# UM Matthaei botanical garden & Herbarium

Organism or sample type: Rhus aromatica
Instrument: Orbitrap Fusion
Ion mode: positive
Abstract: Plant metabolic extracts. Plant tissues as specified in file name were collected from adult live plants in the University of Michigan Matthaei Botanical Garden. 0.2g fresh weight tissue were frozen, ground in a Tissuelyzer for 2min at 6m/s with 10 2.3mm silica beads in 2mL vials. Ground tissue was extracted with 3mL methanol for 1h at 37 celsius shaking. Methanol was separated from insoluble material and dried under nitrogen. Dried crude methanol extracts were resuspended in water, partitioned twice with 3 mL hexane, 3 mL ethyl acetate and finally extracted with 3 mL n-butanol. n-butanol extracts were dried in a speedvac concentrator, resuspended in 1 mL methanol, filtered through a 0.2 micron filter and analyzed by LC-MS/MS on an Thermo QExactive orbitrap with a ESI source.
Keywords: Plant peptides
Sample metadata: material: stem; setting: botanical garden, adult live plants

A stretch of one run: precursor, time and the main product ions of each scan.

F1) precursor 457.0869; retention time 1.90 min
423.2246 84
381.0688 168
351.0566 306
339.0595 220
334.8515 236
334.8107 129
327.0611 275
321.0497 214
309.0486 999
303.0391 95
291.0384 522
283.0325 131
273.0285 126
265.0228 889
237.0276 190
189.0070 249
174.9909 114
170.9966 145

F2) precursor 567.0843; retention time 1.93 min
411.0393 93
393.0301 307
375.0190 999
357.0085 985
349.0405 89
338.9980 709
331.0299 176
329.0131 99
326.9974 68
313.0198 148
311.0014 72
295.0070 192
278.9983 118
260.9875 78
254.9981 133
236.9871 203
218.9766 560
121.0285 158

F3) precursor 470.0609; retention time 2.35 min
447.0442 421
429.0337 999
419.0489 320
401.0393 784
383.0288 502
365.0188 162
357.0115 190
355.0338 138
339.0391 98
334.7894 93
313.0222 155
263.0073 274
249.0276 210
244.9967 370
231.0174 317
213.0062 131
203.0223 116
187.0277 115

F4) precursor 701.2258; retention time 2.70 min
567.6304 46
369.1153 999
355.0994 780
334.8523 140
334.8089 78
130.9988 38
82.9586 37
82.9538 37
82.9154 38

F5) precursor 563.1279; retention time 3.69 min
535.1355 92
517.1216 999
499.3664 71
436.2968 64
427.0896 218
403.0894 272
401.1566 105
385.0809 66
351.0591 93
334.7668 155
334.7301 123
333.0482 95
295.0473 72
219.0175 125
185.0107 82
158.9966 134
153.1736 60
121.8457 66

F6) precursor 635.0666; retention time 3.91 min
635.0653 999
585.5068 56
515.1480 48
482.6608 62
334.7815 136
334.7445 92
315.9157 53
310.6760 47
269.3008 61
205.9285 48
153.0180 382
127.8931 43
82.9068 56
77.9339 36

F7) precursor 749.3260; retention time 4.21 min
746.1807 58
587.4313 42
549.5818 38
417.1420 999
389.1483 130
371.1385 121
334.8058 51
334.7745 61
311.1180 41
273.2038 39
269.1037 52
252.0946 83
251.0958 89
177.0079 46
158.9966 94
144.9397 39
130.0295 39
128.9836 37

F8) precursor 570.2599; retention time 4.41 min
361.1642 121
343.1526 31
267.1221 32
251.1279 37
249.1119 999
233.1171 46
219.1011 24
212.0997 233
211.0964 350
194.0894 43
193.0858 79
189.0908 33
181.0858 33
167.0700 24

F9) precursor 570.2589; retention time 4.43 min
361.1642 999
343.1533 187
331.1542 32
317.1387 133
315.1214 34
285.1113 42
267.1223 27
251.1272 28
249.1120 442
219.1016 168
212.0991 49
211.0959 60
207.1019 46
189.0909 124
181.0857 141
180.0868 20
167.0701 53

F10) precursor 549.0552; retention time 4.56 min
521.1889 47
521.0612 92
503.1794 999
503.0510 120
419.0273 25
395.0294 24
389.1476 83
377.0183 125
371.1376 43
291.0382 33

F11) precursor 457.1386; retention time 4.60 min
413.1467 405
389.1509 252
371.1357 999
334.8108 684
334.7679 527
293.1047 273
269.1051 383
251.0968 384
219.0194 253
191.0221 279
173.0119 465
158.9968 330
127.8533 192
82.9038 245
56.9405 165

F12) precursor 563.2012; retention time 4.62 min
563.2077 58
535.2051 96
517.1958 432
499.1821 31
457.1761 57
412.1632 30
389.1478 999
371.1374 503
311.1165 30
269.1049 22
237.0276 28
219.0172 30

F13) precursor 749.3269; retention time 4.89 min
417.1427 999
412.1619 32
389.1480 471
371.1372 311

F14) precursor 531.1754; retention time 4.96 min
503.1805 52
485.1681 214
425.1469 71
383.1371 140
365.1260 43
334.8367 74
334.7932 68
309.0488 187
295.0339 24
291.0383 999
277.0213 55
267.0392 80
249.0279 184
231.0181 61
201.0070 93
143.0014 25
102.1224 24
82.9077 26

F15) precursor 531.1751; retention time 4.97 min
485.1700 271
425.1483 66
397.0651 54
383.1372 148
365.1257 52
334.8550 75
334.7989 180
334.7624 58
317.0839 66
309.0498 191
291.0382 999
277.0233 97
249.0279 203
219.0176 42
201.0074 86
83.0255 40
82.9178 37
58.9304 39

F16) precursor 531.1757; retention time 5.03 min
503.1776 87
485.1694 708
423.2160 40
397.0630 49
383.1383 103
371.1375 76
334.8629 40
334.8096 141
309.0495 143
291.0382 999
267.0391 72
249.0282 207
218.9504 37
201.0062 76
119.1193 33
107.0857 43
82.9127 41
80.9685 34

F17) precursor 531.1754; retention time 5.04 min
503.1779 46
485.1699 392
450.6721 26
425.1493 56
397.0671 52
383.1375 136
371.1343 38
334.7838 39
334.7441 93
309.0490 188
295.0329 37
291.0385 999
277.0219 38
267.0390 81
249.0285 182
231.0178 39
219.0182 34
201.0069 92

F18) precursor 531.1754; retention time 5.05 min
485.1678 494
425.1476 147
397.0671 127
383.1361 160
367.9066 65
334.8593 99
334.8410 101
334.7984 216
309.0496 205
291.0385 999
249.0285 111
201.0075 85
154.0177 63
135.1182 52
82.9008 65
62.9763 48
60.0339 46

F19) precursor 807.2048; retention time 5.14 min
747.6248 21
727.2467 362
585.1476 36
567.1440 32
505.1959 212
487.1845 999
463.1768 22
457.1794 30
410.8193 23
373.1521 71
318.2117 21
297.0277 39

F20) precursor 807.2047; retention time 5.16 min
727.2513 349
533.7357 35
529.5253 35
505.1946 208
487.1844 999
487.1134 52
471.0775 60
449.0259 39
373.1533 89
291.0385 62

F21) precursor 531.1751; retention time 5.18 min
531.1712 39
485.1692 999
383.1378 24
371.1376 152
353.1267 160
291.0386 80
249.0282 20
219.0171 34
201.0072 29
147.0437 23

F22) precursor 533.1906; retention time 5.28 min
533.1902 62
505.1925 44
487.1844 999
373.1509 132
355.1407 41
309.0489 56
291.0384 334
249.0281 42
201.0082 23
178.7864 24
170.9960 26
170.8504 20
158.9960 25

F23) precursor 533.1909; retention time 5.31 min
505.1987 25
487.1852 491
397.0647 65
373.1529 59
367.1424 60
355.1422 54
337.0420 34
334.8717 31
334.8589 30
334.8155 52
332.0671 31
309.0492 193
291.0384 999
277.0226 67
267.0374 75
249.0282 152
231.0176 37
201.0060 79

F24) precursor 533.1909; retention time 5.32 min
487.1852 393
397.0653 75
367.1412 83
367.0543 22
355.1403 41
337.0437 42
332.0667 38
309.0497 177
295.0339 20
291.0383 999
277.0234 57
267.0387 62
249.0285 137
231.0172 29
201.0076 67
158.9963 25
98.9766 20

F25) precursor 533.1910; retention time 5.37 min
533.1902 31
487.1851 999
373.1533 120
355.1414 170
334.8440 40
334.8077 24
291.0384 137
249.0291 73
231.0173 24
219.0177 20
201.0060 23

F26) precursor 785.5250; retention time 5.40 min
785.5235 999
555.3245 89
551.9166 91
484.2887 75
456.2869 72
409.4616 60
394.6959 57
334.8855 84
334.8591 87
334.8214 187
285.1097 53
272.1610 92
210.2121 61
118.1230 51
100.0510 133
86.0971 71

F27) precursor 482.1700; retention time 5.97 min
459.1522 74
441.1425 298
438.1811 27
423.4043 21
415.1635 514
397.1517 103
396.1685 51
391.1628 37
373.1530 999
355.1412 143
334.9670 57

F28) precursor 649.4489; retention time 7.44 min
369.2242 52
339.2113 20
299.1818 80
283.1505 24
269.1720 87
253.1404 615
223.1299 999
207.0987 502
193.1195 346
177.0882 923
131.1066 52
59.0499 44

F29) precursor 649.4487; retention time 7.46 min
369.2254 41
299.1823 86
297.1661 20
283.1509 50
269.1718 88
253.1404 623
251.1243 24
223.1299 999
207.0987 516
193.1195 368
177.0882 931
131.1067 51
59.0499 40

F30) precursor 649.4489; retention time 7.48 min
369.2240 45
299.1820 84
283.1511 48
269.1715 74
253.1404 599
223.1299 999
207.0987 481
193.1195 362
177.0882 955
131.1066 53
59.0500 37

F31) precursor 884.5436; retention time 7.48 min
884.5428 999
852.5165 80
607.2543 39
606.2456 280
605.2388 380
574.2177 44
573.2119 14
562.2571 77
547.2332 107
546.2210 27
545.2177 350
534.2244 90
533.2178 177
530.2286 31
517.2218 28
506.2314 32
474.2043 34
473.1952 24

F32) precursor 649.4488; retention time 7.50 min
369.2242 54
339.2136 20
299.1825 78
297.1675 24
283.1501 42
269.1719 90
253.1404 613
251.1248 29
223.1299 999
207.0987 537
193.1194 351
177.0882 920
131.1068 53
59.0498 37

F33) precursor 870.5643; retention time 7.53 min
870.5637 999
838.5354 38
594.2775 11
593.2748 34
592.2673 254
591.2593 104
560.2390 21
548.2773 72
533.2542 59
532.2485 9
531.2388 119
520.2466 94
519.2382 120
516.2505 15
503.2430 11
492.2513 27
460.2268 24
459.2168 42

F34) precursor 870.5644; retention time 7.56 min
870.5637 999
838.5365 32
594.2814 10
593.2750 26
592.2675 265
591.2595 113
560.2397 17
548.2776 72
533.2538 56
531.2386 127
520.2463 88
519.2383 125
516.2540 16
505.2207 11
503.2407 10
492.2518 30
460.2253 25
459.2178 31

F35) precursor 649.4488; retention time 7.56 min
369.2240 55
299.1826 62
283.1508 31
269.1721 57
253.1404 539
251.1254 30
223.1299 924
207.0987 578
193.1195 377
177.0882 999
131.1065 51
59.0499 37

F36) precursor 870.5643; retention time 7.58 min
870.5637 999
838.5361 31
593.2740 27
592.2672 247
591.2599 105
560.2416 17
548.2778 67
533.2540 50
532.2469 9
531.2386 130
520.2458 84
519.2385 120
516.2491 16
505.2223 7
503.2448 7
492.2514 26
460.2253 29
459.2167 39

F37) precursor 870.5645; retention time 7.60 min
870.5639 999
838.5372 33
593.2746 31
592.2672 220
591.2598 95
560.2403 19
548.2784 57
533.2543 50
532.2451 10
531.2385 108
520.2465 80
519.2384 117
516.2510 12
505.2215 12
503.2444 8
492.2516 27
460.2254 25
459.2175 27

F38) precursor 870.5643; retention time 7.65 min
870.5637 999
838.5362 33
594.2783 9
593.2744 36
592.2671 232
591.2597 106
560.2414 21
548.2775 62
533.2542 52
532.2477 10
531.2387 121
520.2460 87
519.2383 117
516.2510 13
505.2197 10
492.2506 25
460.2254 25
459.2172 33

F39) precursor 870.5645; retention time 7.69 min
870.5637 999
838.5385 32
594.2800 12
593.2754 41
592.2672 238
591.2596 106
560.2406 14
548.2773 67
533.2543 53
532.2458 8
531.2386 127
520.2462 87
519.2386 123
516.2519 12
505.2215 10
492.2523 27
460.2254 23
459.2169 31

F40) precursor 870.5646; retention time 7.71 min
870.5635 999
838.5378 34
594.2782 16
593.2741 48
592.2670 234
591.2595 100
560.2418 14
548.2777 65
533.2542 62
532.2441 8
531.2385 115
520.2463 87
519.2386 119
516.2524 14
503.2495 8
492.2520 29
460.2249 23
459.2176 33

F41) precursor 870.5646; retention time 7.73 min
870.5636 999
838.5374 35
594.2789 18
593.2742 46
592.2670 251
591.2594 101
560.2411 19
548.2778 69
533.2538 63
532.2457 11
531.2385 121
520.2463 87
519.2384 123
516.2499 15
505.2217 12
492.2516 28
460.2249 25
459.2176 36

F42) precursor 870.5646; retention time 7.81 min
870.5635 999
838.5381 28
594.2783 10
593.2739 44
592.2670 251
591.2595 104
560.2422 18
548.2778 66
533.2536 57
532.2443 12
531.2385 127
520.2460 94
519.2386 127
516.2499 12
505.2224 12
492.2515 27
460.2249 26
459.2176 37

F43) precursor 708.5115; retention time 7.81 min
663.4526 566
607.3906 905
551.3282 999
495.2652 923
439.2042 114
57.0707 23

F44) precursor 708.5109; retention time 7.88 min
663.4529 575
607.3909 878
551.3281 999
495.2655 948
439.2029 139
57.0705 21

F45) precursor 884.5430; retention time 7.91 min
884.5430 999
852.5180 69
607.2531 41
606.2457 275
605.2388 362
574.2188 46
573.2125 20
562.2565 70
547.2337 98
546.2212 31
545.2178 343
534.2252 88
533.2176 179
530.2296 28
517.2238 33
506.2292 25
474.2046 32
473.1962 27

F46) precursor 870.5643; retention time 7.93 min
870.5636 999
838.5372 31
594.2841 10
593.2741 34
592.2670 225
591.2594 107
560.2422 16
548.2776 64
533.2542 53
532.2448 9
531.2386 112
520.2466 82
519.2385 118
516.2515 14
505.2235 8
492.2524 29
460.2246 24
459.2174 30

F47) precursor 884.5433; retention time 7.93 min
884.5428 999
852.5179 79
607.2535 53
606.2455 304
605.2388 380
574.2190 53
573.2119 21
562.2570 78
547.2334 108
546.2232 38
545.2178 348
534.2249 92
533.2178 195
530.2307 29
517.2236 27
506.2308 31
474.2031 37
473.1951 30

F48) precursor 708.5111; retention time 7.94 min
663.4536 546
607.3904 793
551.3279 999
495.2655 829
439.2016 119
274.2534 26

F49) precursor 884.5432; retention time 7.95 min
884.5428 999
852.5173 75
607.2535 47
606.2456 276
605.2386 352
574.2190 42
573.2108 16
562.2572 70
547.2335 98
546.2212 37
545.2180 323
534.2249 89
533.2175 168
530.2307 26
517.2233 34
506.2295 21
474.2032 29
473.1953 24

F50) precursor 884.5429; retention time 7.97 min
884.5428 999
852.5178 76
607.2542 53
606.2457 295
605.2386 392
574.2202 46
573.2130 21
562.2574 73
547.2332 115
546.2230 38
545.2178 380
534.2247 95
533.2177 190
530.2303 25
517.2233 29
506.2300 25
474.2037 37
473.1952 29

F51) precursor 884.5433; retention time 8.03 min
884.5427 999
852.5167 76
607.2538 76
606.2455 299
605.2388 382
574.2190 50
573.2120 19
562.2565 71
547.2333 115
546.2228 40
545.2177 352
534.2250 94
533.2176 190
530.2316 27
517.2228 34
506.2312 26
474.2026 28
473.1966 30

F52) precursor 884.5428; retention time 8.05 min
884.5427 999
852.5169 71
607.2548 67
606.2457 310
605.2390 372
574.2199 47
573.2139 21
562.2568 68
547.2334 121
546.2230 37
545.2180 351
534.2252 88
533.2176 181
530.2316 31
517.2230 36
506.2299 28
474.2038 37
473.1962 31

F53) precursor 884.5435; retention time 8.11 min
884.5430 999
852.5184 74
607.2542 78
606.2457 285
605.2388 387
574.2194 50
573.2104 19
562.2571 62
547.2337 139
546.2232 39
545.2180 341
534.2249 88
533.2177 188
530.2298 31
517.2238 35
506.2306 24
474.2040 38
473.1961 31

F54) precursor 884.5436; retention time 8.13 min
884.5429 999
852.5163 73
607.2548 74
606.2459 310
605.2389 386
574.2202 43
573.2124 19
562.2574 73
547.2333 130
546.2222 34
545.2178 347
534.2250 95
533.2176 180
530.2320 25
517.2235 26
506.2310 23
474.2050 34
473.1966 27

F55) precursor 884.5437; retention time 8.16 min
884.5430 999
852.5175 77
607.2538 76
606.2458 281
605.2393 374
574.2190 43
573.2128 17
562.2571 78
547.2337 125
546.2224 43
545.2181 325
534.2247 80
533.2177 179
530.2303 28
517.2238 28
506.2312 26
474.2037 34
473.1964 25

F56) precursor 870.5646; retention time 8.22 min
870.5638 999
838.5365 37
594.2769 13
593.2751 43
592.2672 253
591.2598 114
560.2426 16
548.2781 68
533.2540 57
531.2385 124
520.2462 87
519.2388 122
516.2513 16
505.2191 9
503.2416 8
492.2518 29
460.2244 23
459.2180 35

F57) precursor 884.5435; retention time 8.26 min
884.5427 999
852.5158 69
607.2542 86
606.2455 297
605.2390 368
574.2209 43
573.2163 17
562.2567 66
547.2335 129
546.2231 38
545.2179 312
534.2252 82
533.2180 172
530.2305 29
517.2233 34
506.2318 29
474.2044 32
473.1955 31

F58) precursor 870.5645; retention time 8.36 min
870.5635 999
838.5379 34
594.2786 11
593.2747 43
592.2667 251
591.2595 112
560.2408 21
548.2780 62
533.2540 63
532.2452 11
531.2385 135
520.2460 95
519.2383 128
516.2507 16
505.2193 11
492.2516 29
460.2252 27
459.2171 35

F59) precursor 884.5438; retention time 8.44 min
884.5429 999
852.5175 76
607.2547 56
606.2462 283
605.2390 363
574.2198 44
573.2141 20
562.2570 74
547.2334 122
546.2231 31
545.2180 360
534.2253 91
533.2181 175
530.2308 28
517.2230 30
506.2312 29
474.2040 32
473.1971 29

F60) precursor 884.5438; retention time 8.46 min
884.5431 999
852.5170 78
607.2547 50
606.2461 276
605.2390 351
574.2196 42
573.2141 17
562.2575 70
547.2337 106
546.2230 28
545.2182 320
534.2256 90
533.2178 175
530.2307 26
517.2234 26
506.2314 23
474.2045 32
473.1940 24

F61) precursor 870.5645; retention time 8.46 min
870.5637 999
838.5389 30
594.2793 17
593.2745 52
592.2672 242
591.2600 99
560.2414 18
548.2778 66
533.2545 62
532.2466 11
531.2383 127
520.2461 88
519.2385 124
516.2513 12
505.2193 10
492.2515 26
460.2258 23
459.2169 33

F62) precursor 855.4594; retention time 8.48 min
855.4587 999
618.2589 77
617.2301 117
599.2189 839
595.2447 174
577.2347 974
359.0331 46
341.0217 70
335.2575 151
335.1919 40
317.1786 124
313.2732 176
305.9947 40
300.9899 199
282.9791 401
264.9687 111
201.0069 35
182.9960 51

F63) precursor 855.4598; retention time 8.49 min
855.4595 999
673.9761 38
618.2610 52
617.2337 97
599.2195 787
595.2458 134
577.2352 946
573.4821 36
359.0356 39
335.2592 99
317.1800 70
313.2739 160
300.9904 108
283.0123 48
282.9794 321
264.9680 93
201.0068 36
144.8702 32

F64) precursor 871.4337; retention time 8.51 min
633.2032 292
615.1932 204
611.2166 379
593.2770 583
592.2678 283
533.2553 299
407.1878 201
385.2030 72
372.9884 484
354.9777 206
336.9670 104
335.2573 420
333.1505 999
313.2736 617
298.9517 239
280.9408 73
262.9299 83
198.9680 126

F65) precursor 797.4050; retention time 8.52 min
746.2958 36
643.4100 38
571.4731 86
543.1815 38
519.1814 49
469.1426 277
463.1551 92
445.1426 49
389.1794 79
335.2586 39
334.9183 58
334.8833 61
333.1502 999
311.2585 42
282.9653 181
244.9506 38
226.9388 140
157.1611 31

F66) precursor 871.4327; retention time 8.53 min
633.2030 324
615.1899 331
611.2170 477
593.2794 410
593.1937 59
592.2690 134
533.2540 211
407.1880 197
385.2017 82
372.9883 583
354.9784 262
336.9678 142
335.2577 412
333.1507 999
313.2734 696
298.9506 226
262.9319 61
198.9686 120

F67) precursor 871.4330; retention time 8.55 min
633.2026 307
615.1915 320
611.2180 559
593.2769 345
592.2689 115
533.2540 179
407.1876 230
385.2037 107
372.9877 492
354.9768 247
336.9680 96
335.2577 507
333.1510 999
313.2733 766
298.9524 247
280.9412 93
262.9305 144
198.9694 129

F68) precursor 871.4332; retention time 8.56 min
633.2017 293
615.1915 312
611.2159 485
593.2820 268
592.2646 77
573.4858 69
533.2538 202
407.1874 237
385.2036 89
372.9883 573
354.9789 270
336.9672 158
335.2571 459
333.1506 999
313.2736 774
298.9522 308
262.9308 71
198.9678 110
